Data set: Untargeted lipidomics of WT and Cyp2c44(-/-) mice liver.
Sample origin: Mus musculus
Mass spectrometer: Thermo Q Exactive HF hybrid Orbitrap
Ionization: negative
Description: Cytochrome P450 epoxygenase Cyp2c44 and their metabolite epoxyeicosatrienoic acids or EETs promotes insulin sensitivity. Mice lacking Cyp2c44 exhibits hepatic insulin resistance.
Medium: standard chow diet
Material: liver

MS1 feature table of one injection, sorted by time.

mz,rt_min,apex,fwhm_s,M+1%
417.177,6.49,4.0e5,7,-
457.281,6.49,4.0e5,5,-
333.156,6.49,4.0e5,10,-
553.412,6.49,3.9e5,8,-
347.172,6.49,3.9e5,8,-
299.187,6.49,3.9e5,8,-
371.172,6.49,3.8e5,8,-
331.177,6.49,3.8e5,8,-
341.307,6.49,3.8e5,4,-
665.500,6.49,3.8e5,10,-
375.203,6.49,3.8e5,8,-
391.198,6.49,3.8e5,8,-
359.136,6.49,3.7e5,9,-
607.457,6.49,3.7e5,9,-
327.146,6.49,3.7e5,7,-
309.174,6.49,3.7e5,10,-
651.484,6.49,3.7e5,17,-
271.083,6.49,3.6e5,8,-
709.526,6.49,3.6e5,8,-
259.082,6.49,3.6e5,9,-
391.162,6.49,3.5e5,6,-
315.109,6.49,3.5e5,8,-
489.271,6.49,3.5e5,8,-
415.199,6.49,3.5e5,9,-
541.448,6.49,3.5e5,9,-
303.146,6.49,3.4e5,18,-
447.225,6.49,3.3e5,7,-
475.219,6.49,3.3e5,8,-
347.135,6.49,3.3e5,8,-
753.552,6.49,3.3e5,9,-
355.286,6.49,3.3e5,8,-
493.425,6.49,3.2e5,4,-
343.177,6.49,3.2e5,9,-
357.193,6.49,3.1e5,7,-
593.443,6.49,3.1e5,8,-
599.453,6.49,3.1e5,8,-
545.333,6.49,3.1e5,11,-
503.251,6.49,3.1e5,7,-
533.422,6.49,3.1e5,9,-
413.329,6.49,3.0e5,8,-
285.135,6.49,2.9e5,9,-
419.229,6.49,2.9e5,14,-
405.214,6.49,2.9e5,6,-
297.135,6.49,2.9e5,8,-
449.204,6.49,2.9e5,8,-
315.182,6.49,2.8e5,9,-
385.151,6.49,2.8e5,10,-
429.213,6.49,2.8e5,10,-
577.448,6.49,2.8e5,8,-
399.167,6.49,2.8e5,9,-
413.182,6.49,2.8e5,7,-
505.265,6.49,2.7e5,13,-
289.093,6.49,2.7e5,9,-
555.427,6.49,2.6e5,8,-
269.103,6.49,2.6e5,17,-
453.322,6.49,2.6e5,6,-
489.235,6.49,2.6e5,4,-
215.056,6.49,2.5e5,8,-
341.161,6.49,2.5e5,11,-
433.245,6.49,2.5e5,10,-
451.344,6.49,2.4e5,6,-
275.150,6.49,2.4e5,10,-
295.229,6.49,2.4e5,25,-
241.072,6.49,2.3e5,13,-
261.098,6.49,2.3e5,18,-
443.230,6.49,2.3e5,9,-
341.125,6.49,2.3e5,10,-
287.151,6.49,2.3e5,17,-
361.187,6.49,2.3e5,13,-
371.208,6.49,2.2e5,9,-
247.119,6.49,2.2e5,9,-
441.286,6.51,9.1e5,4,-
463.291,6.51,9.0e5,7,-
628.362,6.51,7.3e5,4,-
345.156,6.51,7.2e5,8,-
403.271,6.51,6.1e5,5,-
515.323,6.51,6.0e5,7,-
377.273,6.51,5.7e5,4,-
981.519,6.51,5.2e5,9,-
950.532,6.51,5.1e5,6,-
638.404,6.51,4.9e5,7,50
368.281,6.51,4.8e5,7,-
651.412,6.51,4.8e5,8,-
918.499,6.51,4.7e5,7,-
339.234,6.51,4.6e5,5,-
569.443,6.51,4.5e5,8,-
684.388,6.51,4.4e5,4,-
511.328,6.51,4.2e5,7,-
494.325,6.51,4.0e5,10,-
471.298,6.51,3.8e5,8,-
965.526,6.51,3.6e5,8,-
425.292,6.51,3.6e5,7,-
299.151,6.51,3.5e5,9,-
299.260,6.51,3.4e5,7,-
257.140,6.51,3.3e5,9,-
405.178,6.51,3.2e5,8,-
383.317,6.51,3.1e5,8,-
531.317,6.51,2.9e5,8,-
453.286,6.51,2.8e5,5,-
447.188,6.51,2.7e5,7,-
870.516,6.51,2.7e5,8,-
363.167,6.51,2.6e5,9,-
473.241,6.51,2.6e5,10,-
860.492,6.51,2.6e5,14,-
463.220,6.51,2.5e5,4,-
243.124,6.51,2.5e5,81,-
355.141,6.51,2.5e5,12,-
319.140,6.51,2.4e5,17,-
571.458,6.51,2.2e5,14,-
389.146,6.51,2.2e5,8,-
735.542,6.51,2.1e5,8,-
285.171,6.51,2.1e5,10,-
311.151,6.51,2.1e5,21,-
437.364,6.53,9.0e5,7,-
595.458,6.53,6.7e5,18,44
317.125,6.53,6.6e5,19,-
507.406,6.53,5.6e5,8,-
467.412,6.53,5.2e5,6,-
361.151,6.53,4.6e5,9,-
513.452,6.53,4.0e5,8,-
443.266,6.53,4.0e5,5,-
621.473,6.53,3.8e5,9,-
549.453,6.53,3.7e5,9,-
341.270,6.53,3.6e5,6,-
697.525,6.53,3.4e5,9,-
301.094,6.53,2.9e5,9,-
591.463,6.53,2.8e5,9,-
227.093,6.53,2.8e5,33,-
693.531,6.53,2.6e5,10,-
245.067,6.53,2.4e5,9,-
385.188,6.53,2.4e5,20,-
563.432,6.53,2.2e5,19,-
711.541,6.53,2.2e5,8,-
613.468,6.53,2.1e5,19,-
233.103,6.53,2.0e5,14,-
481.426,6.55,7.6e5,6,-
606.342,6.55,7.4e5,7,32
431.330,6.55,3.8e5,4,-
896.534,6.55,2.1e5,8,-
407.258,6.57,5.5e5,7,-
890.543,6.57,3.5e5,13,-
842.522,6.59,2.1e5,17,-
620.357,6.61,5.0e5,8,-
592.362,6.61,4.8e5,5,-
229.145,6.61,1.3e5,25,-
483.258,6.61,1.2e5,5,-
271.192,6.61,1.1e5,23,-
660.425,6.63,6.6e5,6,39
435.312,6.63,6.4e5,5,-
606.378,6.63,5.9e5,6,-
630.378,6.63,4.8e5,6,-
455.302,6.64,8.0e5,10,30
433.282,6.64,6.5e5,7,21
872.532,6.64,5.5e5,6,48
423.253,6.64,5.0e5,6,-
371.282,6.64,4.8e5,6,-
412.316,6.64,4.2e5,23,-
982.521,6.64,2.5e5,16,-
642.379,6.64,1.9e5,5,-
469.427,6.64,1.7e5,7,-
450.271,6.64,1.5e5,11,-
577.351,6.64,1.3e5,6,-
481.300,6.66,7.9e5,5,-
685.523,6.66,3.0e5,6,-
483.297,6.66,2.4e5,7,-
844.496,6.66,1.6e5,28,-
684.513,6.66,8.6e4,6,-
792.483,6.68,1.1e5,8,-
269.213,6.68,1.0e5,16,-
661.375,6.70,3.6e5,6,-
427.307,6.70,3.4e5,11,-
890.468,6.70,1.6e5,15,-
684.431,6.70,1.5e5,5,-
241.145,6.70,1.2e5,25,-
239.129,6.70,9.6e4,19,-
351.255,6.72,1.0e6,7,23
405.175,6.72,9.9e5,5,-
483.333,6.72,9.6e5,5,34
501.308,6.72,7.6e5,7,-
881.498,6.72,5.8e5,5,54
491.279,6.72,5.7e5,8,30
409.370,6.72,5.5e5,6,-
231.932,6.72,5.5e5,9,-
581.479,6.72,5.5e5,19,-
545.399,6.72,3.1e5,9,-
497.313,6.72,3.0e5,15,-
754.468,6.72,2.7e5,19,-
491.315,6.72,2.6e5,5,-
489.300,6.72,2.2e5,10,-
265.148,6.72,1.9e5,6,-
572.417,6.72,1.9e5,12,-
515.388,6.72,1.8e5,18,-
477.395,6.72,1.6e5,15,-
507.310,6.72,1.6e5,7,-
500.332,6.72,1.6e5,7,-
581.515,6.72,1.5e5,17,-
517.296,6.72,1.4e5,12,-
433.209,6.72,1.4e5,13,-
894.502,6.72,1.4e5,13,-
673.412,6.72,1.3e5,15,-
